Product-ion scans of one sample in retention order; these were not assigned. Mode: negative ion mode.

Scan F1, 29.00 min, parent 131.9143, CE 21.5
70.487 82
70.492 72
83.315 23
99.924 128
100.932 65
115.919 999

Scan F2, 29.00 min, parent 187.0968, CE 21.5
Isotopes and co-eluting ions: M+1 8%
59.012 36
89.092 35
99.924 51
115.919 115
125.096 488
142.897 151
143.898 171
153.036 37
158.892 219
159.893 282
187.097 999

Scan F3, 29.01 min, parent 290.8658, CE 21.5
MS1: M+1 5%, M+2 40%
112.984 43
164.888 111
258.876 999
258.905 21
290.866 42

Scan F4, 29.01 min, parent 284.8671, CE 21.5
80.084 21
112.984 162
115.130 21
150.113 21
158.889 101
252.877 999
267.108 21
282.983 26
284.867 42

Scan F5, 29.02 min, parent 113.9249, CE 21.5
57.033 27
59.049 43
68.994 999
69.998 814
97.930 30
113.925 455

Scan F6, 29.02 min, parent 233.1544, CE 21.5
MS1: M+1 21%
112.984 75
138.999 221
186.183 18
188.942 39
200.939 44
201.878 32
201.940 45
233.154 999

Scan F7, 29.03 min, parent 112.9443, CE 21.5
68.994 999

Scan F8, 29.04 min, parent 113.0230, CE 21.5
68.994 999

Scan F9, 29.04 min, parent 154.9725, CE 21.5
58.990 115
60.986 285
68.994 192
112.984 999
154.973 30

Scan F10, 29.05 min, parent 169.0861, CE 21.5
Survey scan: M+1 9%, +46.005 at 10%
71.049 52
123.080 69
123.971 49
125.096 999
169.086 383

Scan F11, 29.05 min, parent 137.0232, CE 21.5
50.905 124
93.033 999
93.044 314
125.164 121
137.023 608

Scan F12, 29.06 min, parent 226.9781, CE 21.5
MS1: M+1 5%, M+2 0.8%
68.994 76
112.984 999

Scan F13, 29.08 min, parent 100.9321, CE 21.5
73.018 9
82.115 10
100.932 999

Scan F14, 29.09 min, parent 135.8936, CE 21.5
93.033 66
94.100 37
135.893 999

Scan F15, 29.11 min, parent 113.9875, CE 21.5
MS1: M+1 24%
57.033 35
59.049 38
68.994 999
69.998 805
97.930 50
110.132 21
113.988 157

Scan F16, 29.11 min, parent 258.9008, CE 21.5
99.924 56
164.888 105
200.858 999

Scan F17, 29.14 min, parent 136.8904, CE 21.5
70.953 55
93.033 76
93.044 45
135.116 12
136.890 999

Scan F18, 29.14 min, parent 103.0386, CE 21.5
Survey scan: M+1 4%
57.033 999
59.049 339
61.987 120
103.039 292

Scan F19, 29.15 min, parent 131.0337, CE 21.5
87.044 579
92.866 150
99.924 707
113.925 999
131.034 431

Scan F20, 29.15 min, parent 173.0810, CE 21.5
59.903 97
64.962 81
70.985 395
107.083 83
111.080 543
112.984 89
129.878 204
135.005 83
173.081 999

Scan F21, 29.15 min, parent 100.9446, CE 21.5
65.988 30
100.945 999

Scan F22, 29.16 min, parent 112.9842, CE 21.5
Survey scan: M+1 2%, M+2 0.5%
68.994 999
69.871 31
112.984 103

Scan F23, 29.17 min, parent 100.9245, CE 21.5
99.924 306
100.924 438
100.932 999
100.944 364

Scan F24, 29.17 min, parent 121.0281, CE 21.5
51.013 25
81.068 26
83.890 27
114.851 25
121.028 999

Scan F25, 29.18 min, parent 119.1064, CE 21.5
57.907 154
61.987 305
100.924 999
101.922 269
105.867 154

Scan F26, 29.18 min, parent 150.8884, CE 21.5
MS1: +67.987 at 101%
51.999 39
92.927 75
93.033 53
107.049 54
118.898 999
150.889 306

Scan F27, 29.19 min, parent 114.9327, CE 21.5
68.994 366
71.012 32
97.930 79
99.924 408
114.933 999

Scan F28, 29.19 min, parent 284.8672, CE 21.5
112.984 123
150.980 21
158.890 86
168.890 21
252.877 999
284.866 39

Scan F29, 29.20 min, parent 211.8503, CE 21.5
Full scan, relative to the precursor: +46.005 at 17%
70.049 127
70.053 44
118.923 186
179.858 999
180.858 366
211.848 164

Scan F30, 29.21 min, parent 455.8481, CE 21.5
57.919 59
181.916 78
225.885 79
251.887 79
319.873 999
342.875 70

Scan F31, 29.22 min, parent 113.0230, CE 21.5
59.049 20
68.994 999

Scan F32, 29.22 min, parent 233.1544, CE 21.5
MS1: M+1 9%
66.969 15
100.129 18
104.920 17
112.984 83
137.003 27
138.999 181
188.942 42
200.940 29
201.879 21
201.940 33
217.779 18
233.154 999

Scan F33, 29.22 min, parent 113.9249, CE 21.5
57.033 32
59.049 57
68.994 999
69.998 899
97.930 44
113.925 536

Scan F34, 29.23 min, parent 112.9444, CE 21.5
68.994 999

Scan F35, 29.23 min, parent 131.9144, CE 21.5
62.004 21
64.005 22
82.064 25
99.924 117
100.932 70
115.919 999

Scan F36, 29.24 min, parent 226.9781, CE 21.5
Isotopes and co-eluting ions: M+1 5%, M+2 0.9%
68.994 76
112.984 999

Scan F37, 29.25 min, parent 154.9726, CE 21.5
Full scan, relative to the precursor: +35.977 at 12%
58.990 102
60.986 268
68.994 154
112.984 999

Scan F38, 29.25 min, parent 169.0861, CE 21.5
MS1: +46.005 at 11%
71.048 51
81.935 42
85.878 41
125.059 71
125.096 999
134.864 76
169.086 376

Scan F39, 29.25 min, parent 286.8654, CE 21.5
112.984 79
150.184 31
160.887 88
222.758 32
254.875 999

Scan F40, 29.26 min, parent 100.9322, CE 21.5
99.924 309
100.903 14
100.924 510
100.932 999
100.945 380

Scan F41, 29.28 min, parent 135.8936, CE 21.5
74.003 34
93.033 37
135.893 999

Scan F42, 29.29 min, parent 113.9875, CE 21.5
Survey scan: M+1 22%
59.049 43
68.994 999
69.998 813
97.930 69
113.988 178

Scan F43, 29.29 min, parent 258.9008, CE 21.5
99.924 37
164.888 146
200.858 999

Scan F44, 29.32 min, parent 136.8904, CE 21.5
53.970 11
78.912 12
93.033 78
93.038 13
93.044 34
136.890 999

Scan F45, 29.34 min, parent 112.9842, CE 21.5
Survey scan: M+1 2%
68.994 999
112.984 95

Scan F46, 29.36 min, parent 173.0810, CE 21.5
111.080 748
112.984 178
128.880 110
129.878 243
173.081 999

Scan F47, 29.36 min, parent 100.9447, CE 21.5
99.924 372
100.924 524
100.932 999
100.945 425

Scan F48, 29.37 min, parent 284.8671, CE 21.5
70.065 145
70.069 44
92.943 22
112.984 114
158.889 110
252.877 999
270.004 23

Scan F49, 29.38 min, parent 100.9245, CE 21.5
99.924 348
100.924 494
100.932 999
100.945 428
100.966 17

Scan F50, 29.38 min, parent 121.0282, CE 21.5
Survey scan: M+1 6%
50.052 29
56.969 26
69.989 25
93.028 27
121.028 999

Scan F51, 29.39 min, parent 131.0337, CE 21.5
85.064 201
87.044 569
99.924 631
113.925 999
131.034 255

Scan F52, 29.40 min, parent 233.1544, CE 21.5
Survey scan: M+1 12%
81.046 17
83.049 23
112.984 76
138.999 244
158.892 18
159.893 19
188.942 42
200.940 48
201.879 22
201.940 51
233.154 999

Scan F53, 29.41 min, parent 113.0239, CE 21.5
68.994 999

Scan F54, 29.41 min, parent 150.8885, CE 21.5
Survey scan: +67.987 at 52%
118.898 999
150.888 346

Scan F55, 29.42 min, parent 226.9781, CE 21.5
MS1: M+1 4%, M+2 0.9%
68.994 78
112.984 999

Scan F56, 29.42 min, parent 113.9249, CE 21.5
57.033 31
59.049 59
68.994 999
69.998 802
97.930 60
113.925 363

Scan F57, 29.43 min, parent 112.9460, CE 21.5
68.994 999

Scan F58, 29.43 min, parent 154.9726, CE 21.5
58.990 112
60.986 257
68.994 177
101.037 20
112.984 999

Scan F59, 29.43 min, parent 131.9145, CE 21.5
70.050 224
99.924 126
100.932 49
115.919 999

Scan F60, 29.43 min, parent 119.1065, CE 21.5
61.987 122
70.015 999
83.114 78
91.111 88
100.924 358
101.922 231
117.018 100

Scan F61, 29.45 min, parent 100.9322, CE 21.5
99.924 364
100.924 571
100.932 999
100.945 486

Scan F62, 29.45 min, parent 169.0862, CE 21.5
71.049 81
125.059 96
125.096 999
134.864 84
134.893 107
153.958 55
166.192 60
169.086 349

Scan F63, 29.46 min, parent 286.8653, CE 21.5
112.984 83
160.888 75
254.875 999
254.903 60
286.864 36

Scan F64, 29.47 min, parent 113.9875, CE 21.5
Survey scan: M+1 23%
59.049 46
68.994 999
69.998 828
97.930 63
113.987 177

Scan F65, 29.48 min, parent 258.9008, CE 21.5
99.925 41
164.888 147
200.858 999

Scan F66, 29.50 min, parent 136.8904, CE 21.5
70.956 46
80.874 10
93.033 57
93.044 47
114.916 12
136.891 999

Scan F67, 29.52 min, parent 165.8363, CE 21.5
122.031 36
165.836 999

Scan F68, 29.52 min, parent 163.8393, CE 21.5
57.083 31
63.952 35
70.060 38
120.044 35
163.839 999

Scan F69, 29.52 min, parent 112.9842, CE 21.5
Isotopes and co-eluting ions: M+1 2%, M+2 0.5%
68.994 999
112.984 99

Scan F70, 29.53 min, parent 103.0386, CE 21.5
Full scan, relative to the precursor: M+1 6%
57.033 999
59.049 276
103.039 173

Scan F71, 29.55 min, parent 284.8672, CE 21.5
112.984 79
158.889 91
252.877 999
284.867 50

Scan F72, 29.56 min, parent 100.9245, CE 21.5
99.924 322
100.924 516
100.932 999
100.945 413

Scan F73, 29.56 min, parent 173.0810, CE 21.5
53.911 70
59.012 77
70.935 370
78.953 88
92.877 70
111.080 587
112.984 254
128.880 93
129.878 233
173.081 999

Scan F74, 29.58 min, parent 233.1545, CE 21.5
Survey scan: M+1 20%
76.894 14
83.048 14
112.984 68
138.999 214
139.894 14
152.122 14
157.885 24
188.942 50
200.940 46
201.879 25
201.940 50
207.832 16
226.232 17
233.154 999

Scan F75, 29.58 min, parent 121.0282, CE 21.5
67.287 27
70.477 177
121.028 999

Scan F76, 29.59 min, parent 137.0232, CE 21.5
93.033 999
93.044 540
108.021 176
137.023 915

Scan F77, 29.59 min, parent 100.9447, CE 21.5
70.987 144
72.080 24
94.878 36
100.945 999

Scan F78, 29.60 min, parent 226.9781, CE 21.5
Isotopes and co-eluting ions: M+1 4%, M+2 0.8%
68.994 77
112.984 999

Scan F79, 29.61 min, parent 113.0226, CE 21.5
68.994 999

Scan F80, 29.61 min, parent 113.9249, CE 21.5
59.049 49
68.994 999
69.998 779
97.930 33
113.925 435

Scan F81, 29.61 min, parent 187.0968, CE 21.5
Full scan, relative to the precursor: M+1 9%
69.885 388
73.108 38
115.919 68
116.927 47
125.096 427
142.897 138
143.898 114
144.922 49
158.892 117
159.893 284
187.097 999

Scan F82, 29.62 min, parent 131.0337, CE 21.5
73.901 136
85.064 163
87.044 402
98.938 130
99.924 464
113.925 999
123.059 139
131.034 297

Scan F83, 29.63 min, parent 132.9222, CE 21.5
100.932 54
115.919 999
116.920 56
132.922 179

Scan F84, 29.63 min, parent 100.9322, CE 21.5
97.074 10
100.932 999

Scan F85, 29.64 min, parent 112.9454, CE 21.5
68.994 999

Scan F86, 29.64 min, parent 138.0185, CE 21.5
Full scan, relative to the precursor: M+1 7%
59.005 27
62.061 35
108.020 121
138.018 999

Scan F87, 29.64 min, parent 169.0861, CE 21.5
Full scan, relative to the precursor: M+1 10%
52.952 62
71.049 120
125.060 76
125.096 999
134.864 170
134.893 83
169.086 378

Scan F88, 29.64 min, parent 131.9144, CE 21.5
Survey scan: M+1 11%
71.058 99
99.924 118
100.932 61
115.919 999

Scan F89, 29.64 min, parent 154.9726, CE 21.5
58.990 126
60.986 237
68.994 191
101.037 21
111.080 31
112.984 999
154.972 27

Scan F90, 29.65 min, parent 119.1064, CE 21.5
61.987 589
100.924 999
101.922 404

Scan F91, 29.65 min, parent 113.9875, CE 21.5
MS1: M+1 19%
57.033 32
59.049 52
68.994 999
69.998 948
97.930 66
113.988 220

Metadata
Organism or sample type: Solanum lycopersicum
Mass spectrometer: Thermo Q Exactive Plus Orbitrap
Extract: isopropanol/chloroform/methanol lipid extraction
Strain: Moneymaker
Treatment: control (no waterlogging)
Method: C30 reversed phase, negative mode
Material: roots
Data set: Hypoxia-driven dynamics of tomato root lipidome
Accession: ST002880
